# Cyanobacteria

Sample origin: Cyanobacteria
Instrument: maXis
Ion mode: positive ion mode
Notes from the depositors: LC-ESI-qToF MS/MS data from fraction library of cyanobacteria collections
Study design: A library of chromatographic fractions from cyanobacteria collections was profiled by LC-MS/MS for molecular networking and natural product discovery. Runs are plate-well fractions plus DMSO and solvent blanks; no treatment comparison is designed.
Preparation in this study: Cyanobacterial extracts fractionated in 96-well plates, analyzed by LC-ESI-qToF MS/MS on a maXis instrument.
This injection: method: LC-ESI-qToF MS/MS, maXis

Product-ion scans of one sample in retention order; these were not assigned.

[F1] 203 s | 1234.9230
strong (>30%): 1232.713 1188.635 1105.115 1047.444 1032.214 976.229 949.365 915.881 908.007 907.126 855.303 775.741 759.299 719.267 685.259 657.760 606.238 496.309 423.283 411.229 373.983 117.072

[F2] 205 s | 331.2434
strong (>30%): 329.172 275.204 262.117 259.164 251.115 213.103 194.103 173.794
medium (5-30%): 312.227 303.327 287.129 277.120 273.138 267.155 241.160 221.056 215.028 196.121 182.088 175.085 122.024 113.132

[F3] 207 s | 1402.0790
strong (>30%): 1398.847 1397.847 1379.870 1359.841 1305.747 1216.352 1021.778 1017.907 1016.904 832.942 810.508 738.357 717.905 709.904 621.843 580.387 481.286 461.260 395.247 385.248 379.238 277.288

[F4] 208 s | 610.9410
strong (>30%): 608.372 607.877 607.837 602.359 602.320 601.823 599.237 581.810 504.762 462.227 454.811 444.262 369.448 349.155 337.126 317.177 309.189 300.187 281.187 275.165 264.203 136.083

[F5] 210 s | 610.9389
strong (>30%): 609.344 608.346 608.263 607.822 603.843 603.351 602.843 602.314 601.824 597.337 596.200 580.339 568.816 545.787 509.762 491.924 431.187 424.136 391.981 351.193 255.181 251.209

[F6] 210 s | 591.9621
strong (>30%): 590.313 583.850 583.356 582.860 575.324 574.333 535.822 496.311 428.177 383.234 362.169 300.193 298.136 296.185 261.158 243.166 215.101 213.222 199.142 197.088 187.105 120.078

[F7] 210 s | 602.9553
strong (>30%): 600.847 600.365 595.851 594.830 594.342 593.850 588.863 585.364 578.058 575.305 546.303 525.303 524.008 521.391 381.255 362.162 340.677 331.236 243.093 215.100 207.102 185.091

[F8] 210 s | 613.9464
strong (>30%): 611.834 611.334 610.832
medium (5-30%): 612.336 603.359 602.826 602.327 601.834 596.839 544.373 447.722
weak (<5%): 610.747 610.608 609.709 598.345 541.307 527.805 518.790 447.826 375.178 354.667 288.050

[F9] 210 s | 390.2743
strong (>30%): 388.341 358.219 355.182 352.214 342.161 337.229 334.733 333.231 303.212 301.292 261.142 260.017 208.079 157.099 135.024 131.016 121.058 119.048 117.070 105.068 73.926 54.930

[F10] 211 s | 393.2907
strong (>30%): 391.207 358.217
medium (5-30%): 391.705 377.417 373.195 360.210 359.221 358.180 297.177 265.203 253.108 194.094 189.089 170.117 166.062 149.094 141.055 140.050 136.950 133.063 109.064 56.034

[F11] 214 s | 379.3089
strong (>30%): 377.227
medium (5-30%): 377.152 376.891 359.230 343.223 335.166 301.132 300.273 276.011 229.078 223.069 204.091
weak (<5%): 331.232 314.211 295.228 275.125 233.093 230.234 211.007 169.013 132.928 125.071

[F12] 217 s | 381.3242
strong (>30%): 379.242
medium (5-30%): 379.659 351.175 345.236 335.222 326.130 319.191 317.859 315.210 312.185 294.084 287.122 280.170 256.139 247.094 215.113 203.101 189.119 174.086 160.075 150.090 139.107
